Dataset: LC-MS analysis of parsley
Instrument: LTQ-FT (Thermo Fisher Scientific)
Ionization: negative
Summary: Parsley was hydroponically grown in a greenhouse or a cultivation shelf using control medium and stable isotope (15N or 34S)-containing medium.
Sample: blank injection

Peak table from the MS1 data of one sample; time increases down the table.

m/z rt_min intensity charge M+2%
552.7479 93.85 2.6e3 - -
502.4947 93.85 1.5e3 - -
460.6232 93.85 8.6e2 - -
390.2757 93.85 8.1e2 - -
232.9245 93.90 1.2e3 - -
455.2675 93.90 1.1e3 - -
463.2735 93.90 9.3e2 - -
444.2446 93.90 7.0e2 - -
1105.4293 93.94 2.0e3 - -
345.4548 93.94 1.2e3 - -
368.4848 93.94 1.2e3 - -
575.3209 93.94 8.7e2 - -
251.0714 93.94 7.7e2 - -
482.3189 93.94 7.0e2 - -
383.2566 93.99 1.2e3 - -
1118.8838 93.99 1.1e3 - -
749.4296 93.99 7.4e2 - -
408.2682 94.04 8.0e2 - -
552.7290 94.08 2.5e3 - -
521.0948 94.08 9.4e2 - -
311.2227 94.08 7.8e2 - -
1381.8083 94.13 1.8e3 - -
405.2678 94.13 1.3e3 - -
329.2331 94.13 1.2e3 - -
510.4953 94.13 8.5e2 - -
331.2489 94.13 7.6e2 - -
449.9440 94.13 7.5e2 - -
483.3987 94.13 7.4e2 - -
339.2360 94.17 1.7e3 - -
492.1264 94.17 8.4e2 - -
450.2257 94.17 7.8e2 - -
345.4650 94.22 1.4e3 - -
325.1427 94.22 1.2e3 - -
479.7466 94.22 7.5e2 - -
457.2025 94.22 7.4e2 - -
251.0713 94.27 8.8e2 - -
251.2484 94.27 7.8e2 - -
251.2546 94.27 7.7e2 - -
444.2452 94.27 7.4e2 - -
481.3512 94.27 7.1e2 - -
1105.1398 94.31 1.3e3 - -
515.8644 94.31 8.7e2 - -
225.0620 94.31 7.1e2 - -
408.2865 94.36 2.0e3 - -
545.2099 94.36 1.2e3 - -
353.2151 94.36 9.8e2 - -
490.1290 94.36 8.6e2 - -
475.2320 94.36 6.9e2 - -
408.2681 94.40 1.1e3 - -
705.5689 94.40 7.3e2 - -
794.4774 94.45 7.1e2 - -
445.2390 94.50 2.1e3 - -
552.7773 94.50 1.1e3 - -
508.8129 94.50 7.8e2 - -
249.1490 94.50 7.7e2 - -
345.4779 94.54 1.2e3 - -
960.9706 94.54 8.7e2 - -
444.2441 94.54 8.3e2 - -
552.7623 94.59 2.4e3 - -
1105.1119 94.59 1.4e3 - -
502.5135 94.59 1.4e3 - -
249.1499 94.59 1.3e3 - -
325.1578 94.59 1.1e3 - -
422.7980 94.59 9.9e2 - -
422.2658 94.59 9.3e2 - -
893.6528 94.59 8.8e2 - -
670.7149 94.59 7.5e2 - -
1381.8331 94.63 2.3e3 - -
449.3820 94.63 8.8e2 - -
958.4106 94.63 8.7e2 - -
481.9961 94.63 8.2e2 - -
325.1475 94.63 8.1e2 - -
680.5510 94.63 7.5e2 - -
383.2566 94.68 1.2e3 - -
272.2313 94.68 9.9e2 - -
357.2465 94.72 2.3e3 - -
345.4713 94.72 1.2e3 - -
837.2182 94.72 1.1e3 - -
425.1991 94.72 1.0e3 - -
559.4537 94.72 8.5e2 - -
456.2635 94.72 8.2e2 - -
481.3512 94.72 8.0e2 - -
597.3130 94.72 7.1e2 - -
267.2330 94.72 7.0e2 - -
789.6498 94.77 1.7e3 - -
1165.9900 94.77 8.9e2 - -
454.2742 94.81 2.5e3 - -
576.9725 94.81 1.7e3 - -
232.9247 94.81 1.6e3 - -
380.9765 94.81 1.1e3 - -
921.2565 94.81 1.1e3 - -
325.1545 94.81 9.7e2 - -
285.0287 94.81 9.1e2 - -
390.2759 94.81 8.4e2 - -
1105.4860 94.86 2.2e3 - -
315.2539 94.86 2.0e3 - -
532.1301 94.86 1.1e3 - -
292.8914 94.86 1.1e3 - -
444.2446 94.86 1.1e3 - -
482.3193 94.86 8.4e2 - -
345.4735 94.91 1.4e3 - -
368.5044 94.91 1.3e3 - -
310.9016 94.91 1.2e3 - -
495.3458 94.91 1.1e3 - -
325.1512 94.91 1.0e3 - -
552.7231 94.95 1.3e3 - -
544.9670 94.95 7.8e2 - -
614.1795 95.00 1.4e3 - -
600.3422 95.00 1.3e3 - -
690.9519 95.00 1.1e3 - -
747.8716 95.00 9.3e2 - -
482.8588 95.00 9.0e2 - -
503.1984 95.00 7.0e2 - -
454.2734 95.04 2.6e3 1 -
413.2306 95.04 1.5e3 - -
329.2333 95.04 1.1e3 - -
1105.0496 95.09 1.2e3 - -
957.1355 95.09 1.2e3 - -
565.3419 95.09 7.1e2 - -
519.2579 95.09 7.0e2 - -
1105.4404 95.13 2.1e3 - -
789.6124 95.13 1.8e3 - -
502.4873 95.13 1.3e3 - -
394.8131 95.13 9.2e2 - -
325.1424 95.13 8.9e2 - -
1035.8387 95.13 8.4e2 - -
563.5436 95.13 8.2e2 - -
368.4937 95.18 1.2e3 - -
921.2081 95.18 1.1e3 - -
516.7289 95.18 9.9e2 - -
620.1802 95.18 9.3e2 - -
691.5178 95.18 7.3e2 - -
444.2454 95.23 1.2e3 - -
527.2896 95.23 7.0e2 - -
313.2381 95.27 1.5e3 - -
422.7977 95.27 9.0e2 - -
481.5660 95.27 8.3e2 - -
1080.7671 95.27 8.2e2 - -
353.2151 95.27 7.7e2 - -
705.5711 95.27 7.3e2 - -
1381.7859 95.32 2.1e3 - -
232.9244 95.32 1.5e3 - -
225.0621 95.32 7.7e2 - -
552.7177 95.36 2.4e3 - -
379.2440 95.36 1.5e3 - -
368.4834 95.41 1.3e3 - -
325.1366 95.41 1.2e3 - -
310.9016 95.41 1.2e3 - -
441.2627 95.41 1.1e3 - -
285.0285 95.41 9.0e2 - -
285.2436 95.45 1.0e3 - -
382.2622 95.45 8.6e2 - -
521.0940 95.50 8.3e2 - -
425.1759 95.55 1.1e3 - -
766.5580 95.55 7.8e2 - -
789.6054 95.59 2.3e3 - -
670.7170 95.59 7.3e2 - -
733.5460 95.59 6.9e2 - -
405.2854 95.59 6.8e2 - -
481.3515 95.64 8.3e2 - -
805.5084 95.64 7.9e2 - -
789.5715 95.68 2.0e3 - -
502.4594 95.68 1.8e3 - -
921.1671 95.68 1.4e3 - -
520.9693 95.68 1.4e3 - -
345.4441 95.68 1.3e3 - -
325.1238 95.68 1.1e3 - -
390.2763 95.68 9.4e2 - -
960.9717 95.68 9.1e2 - -
516.7295 95.68 8.8e2 - -
510.4956 95.68 7.8e2 - -
456.2635 95.68 7.0e2 - -
280.9828 95.68 6.8e2 - -
489.2072 95.73 7.2e2 - -
443.2237 95.77 2.6e3 - -
405.2679 95.77 8.8e2 - -
470.2161 95.77 7.1e2 - -
520.0899 95.82 9.4e2 - -
370.8687 95.87 1.5e3 - -
460.6007 95.87 8.8e2 - -
475.2311 95.87 8.4e2 - -
483.1826 95.87 8.1e2 - -
408.2867 95.91 1.9e3 - -
232.9247 95.91 1.6e3 - -
521.2196 95.91 1.4e3 - -
680.5520 95.91 1.0e3 - -
343.2673 95.96 2.2e3 - -
482.3191 95.96 9.9e2 - -
310.9019 95.96 9.1e2 - -
426.2432 95.96 8.4e2 - -
394.8067 95.96 8.3e2 - -
1094.9314 95.96 8.1e2 - -
855.4897 95.96 6.9e2 - -
516.8528 96.00 1.1e3 - -
1105.4190 96.05 2.2e3 - -
789.5929 96.05 2.1e3 - -
424.2735 96.05 1.6e3 - -
527.2898 96.05 7.5e2 - -
353.2155 96.05 7.3e2 - -
480.7080 96.09 1.3e3 - -
701.5575 96.09 8.3e2 - -
1118.8850 96.09 8.3e2 - -
251.2417 96.09 7.4e2 - -
368.4843 96.14 1.3e3 - -
392.2917 96.14 1.1e3 - -
397.6390 96.14 7.6e2 - -
694.9555 96.14 7.1e2 - -
545.2095 96.18 1.7e3 - -
412.2371 96.18 1.1e3 - -
508.8127 96.18 9.9e2 - -
745.5472 96.18 8.1e2 - -
670.7165 96.18 7.8e2 - -
611.9557 96.23 1.1e3 - -
501.0163 96.23 8.6e2 - -
513.2014 96.23 7.7e2 - -
481.3515 96.23 7.6e2 - -
755.5259 96.23 7.0e2 - -
444.2452 96.28 1.5e3 - -
921.1913 96.28 1.3e3 - -
454.2743 96.32 2.6e3 - -
690.9248 96.32 2.6e3 - -
398.2578 96.32 2.0e3 - -
794.9504 96.32 1.8e3 - -
325.1840 96.32 1.3e3 - -
400.2551 96.32 1.0e3 - -
430.2476 96.32 9.8e2 - -
381.2597 96.37 2.5e3 - -
544.2798 96.37 1.0e3 - -
313.2383 96.37 7.9e2 - -
789.5953 96.46 1.9e3 - -
481.9962 96.46 1.0e3 - -
483.3997 96.46 8.6e2 - -
483.1837 96.46 8.6e2 - -
287.2227 96.46 8.5e2 - -
444.2448 96.50 1.3e3 - -
994.9385 96.50 1.3e3 - -
516.7282 96.50 9.5e2 - -
413.2309 96.55 2.3e3 - -
545.2096 96.55 1.4e3 - -
310.9020 96.55 1.2e3 - -
394.8051 96.55 1.1e3 - -
517.2239 96.55 1.1e3 - -
521.0961 96.55 8.5e2 - -
311.1687 96.55 8.0e2 - -
297.2436 96.60 1.7e3 - -
345.4621 96.60 1.4e3 - -
438.2526 96.60 1.4e3 - -
431.2415 96.60 1.1e3 - -
425.1823 96.60 1.1e3 - -
394.8135 96.60 9.6e2 - -
444.9725 96.60 9.4e2 - -
788.4405 96.60 8.9e2 - -
463.2311 96.60 7.6e2 - -
1105.4394 96.64 2.2e3 - -
381.2598 96.64 2.1e3 - -
502.4866 96.64 1.5e3 - -
519.3363 96.64 1.1e3 - -
325.1408 96.64 1.1e3 - -
745.5449 96.64 9.7e2 - -
481.5658 96.64 9.1e2 - -
550.1411 96.64 8.2e2 - -
290.9160 96.64 7.5e2 - -
492.1266 96.69 1.2e3 - -
490.1295 96.69 1.2e3 - -
368.4871 96.69 1.2e3 - -
559.8890 96.69 1.1e3 - -
562.5156 96.69 1.0e3 - -
422.7984 96.69 9.2e2 - -
565.6106 96.69 9.1e2 - -
440.2870 96.69 7.2e2 - -
339.2361 96.73 2.6e3 - -
518.3419 96.73 1.6e3 - -
828.5755 96.73 1.2e3 1 -
532.1304 96.73 1.2e3 - -
830.4164 96.73 1.1e3 - -
844.0947 96.73 9.8e2 - -
482.8590 96.73 8.7e2 - -
456.2630 96.78 9.4e2 - -
371.2259 96.78 7.5e2 - -
502.4996 96.82 1.6e3 - -
438.2529 96.82 1.5e3 1 -
368.5005 96.82 1.4e3 - -
345.4655 96.82 1.4e3 - -
325.1450 96.82 1.1e3 - -
520.8446 96.82 1.1e3 - -
804.5658 96.82 9.8e2 - -
513.2016 96.82 7.7e2 - -
611.4712 96.87 9.4e2 - -
405.2678 96.87 9.1e2 - -
521.0960 96.87 8.6e2 - -
446.2420 96.87 7.6e2 - -
444.2453 96.91 1.5e3 - -
368.4953 96.91 1.3e3 - -
481.2435 96.91 8.5e2 - -
395.2390 96.91 7.7e2 - -
339.2362 96.96 2.3e3 - -
789.6242 96.96 2.0e3 - -
379.2440 96.96 2.0e3 - -
1094.9322 96.96 1.1e3 - -
1118.8815 96.96 9.9e2 - -
960.9689 96.96 9.0e2 - -
225.0619 96.96 8.9e2 - -
572.9614 97.01 1.8e3 - -
263.2120 97.01 7.7e2 - -
789.6393 97.05 1.9e3 - -
516.8515 97.05 1.0e3 - -
715.5366 97.05 8.9e2 - -
463.2738 97.05 8.6e2 - -
453.2525 97.05 8.1e2 - -
412.2372 97.10 1.7e3 - -
445.1929 97.10 1.2e3 - -
441.2803 97.10 1.2e3 - -
620.1807 97.10 1.1e3 - -
552.7352 97.14 2.7e3 - -
444.2449 97.14 1.8e3 - -
502.4863 97.14 1.3e3 - -
310.9020 97.14 1.1e3 - -
516.7281 97.14 1.0e3 - -
800.4250 97.14 7.2e2 - -
489.2057 97.14 6.8e2 - -
1105.4494 97.19 1.9e3 - -
368.4910 97.19 1.3e3 - -
460.6139 97.19 1.0e3 - -
339.1998 97.19 8.3e2 - -
615.5025 97.23 2.3e3 1 -
272.2312 97.23 2.2e3 - -
232.9247 97.23 1.4e3 - -
745.5438 97.23 8.8e2 - -
510.4970 97.23 8.5e2 - -
552.7205 97.28 2.5e3 - -
502.4763 97.28 1.7e3 - -
358.2499 97.28 7.4e2 - -
448.5413 97.33 1.1e3 - -
634.5166 97.33 1.1e3 - -
670.7136 97.33 8.1e2 - -
747.5263 97.33 7.6e2 - -
456.2635 97.37 8.0e2 - -
675.5414 97.37 7.1e2 - -
617.5178 97.42 1.2e3 - -
574.3260 97.42 7.0e2 - -
1381.8214 97.46 2.6e3 - -
368.5001 97.46 1.5e3 - -
345.4689 97.46 1.5e3 - -
425.1916 97.46 1.4e3 - -
521.0964 97.46 1.1e3 - -
409.2620 97.46 8.8e2 - -
482.8595 97.46 8.4e2 - -
225.0621 97.46 8.0e2 - -
431.2414 97.51 1.3e3 - -
325.1434 97.51 1.1e3 - -
425.1862 97.51 1.1e3 - -
394.8167 97.51 1.1e3 - -
481.5661 97.51 9.0e2 - -
616.5052 97.51 8.4e2 - -
798.4278 97.51 7.7e2 - -
564.1339 97.51 7.4e2 - -
502.4974 97.55 1.5e3 - -
408.2681 97.55 1.4e3 - -
913.8094 97.55 1.4e3 - -
444.2273 97.55 8.8e2 - -
789.6187 97.60 2.2e3 - -
508.8129 97.60 7.9e2 - -
379.2441 97.65 2.3e3 - -
921.2147 97.65 1.3e3 - -
381.2413 97.65 9.0e2 - -
958.4074 97.65 8.7e2 - -
800.5357 97.69 1.2e3 - -
451.2916 97.74 1.4e3 - -
739.5116 97.74 1.2e3 - -
489.2188 97.74 8.2e2 - -
232.9242 97.78 1.4e3 - -
370.8687 97.78 1.4e3 - -
383.2569 97.78 8.5e2 - -
515.8625 97.78 7.5e2 - -
705.4971 97.83 1.1e3 - -
350.2698 97.83 1.0e3 - -
502.5061 97.83 9.5e2 - -
534.1266 97.83 8.7e2 - -
800.4228 97.83 7.5e2 - -
689.5727 97.88 1.0e3 - -
394.8222 97.88 8.6e2 - -
276.3768 97.88 8.1e2 - -
290.9223 97.88 7.7e2 - -
597.3136 97.88 7.5e2 - -
361.2777 97.88 7.4e2 - -
789.6307 97.92 2.0e3 - -
408.2685 97.92 1.5e3 - -
292.8913 97.92 1.3e3 - -
463.2739 97.92 1.2e3 - -
325.1844 97.92 1.2e3 - -
412.2371 97.97 1.1e3 - -
743.4873 97.97 9.1e2 - -
574.3266 97.97 9.0e2 - -
391.2885 98.01 1.6e3 - -
408.2865 98.06 1.1e3 - -
325.1508 98.06 1.1e3 - -
455.2770 98.06 6.9e2 - -
446.2423 98.10 1.1e3 - -
390.2758 98.10 1.0e3 - -
444.2409 98.10 8.6e2 - -
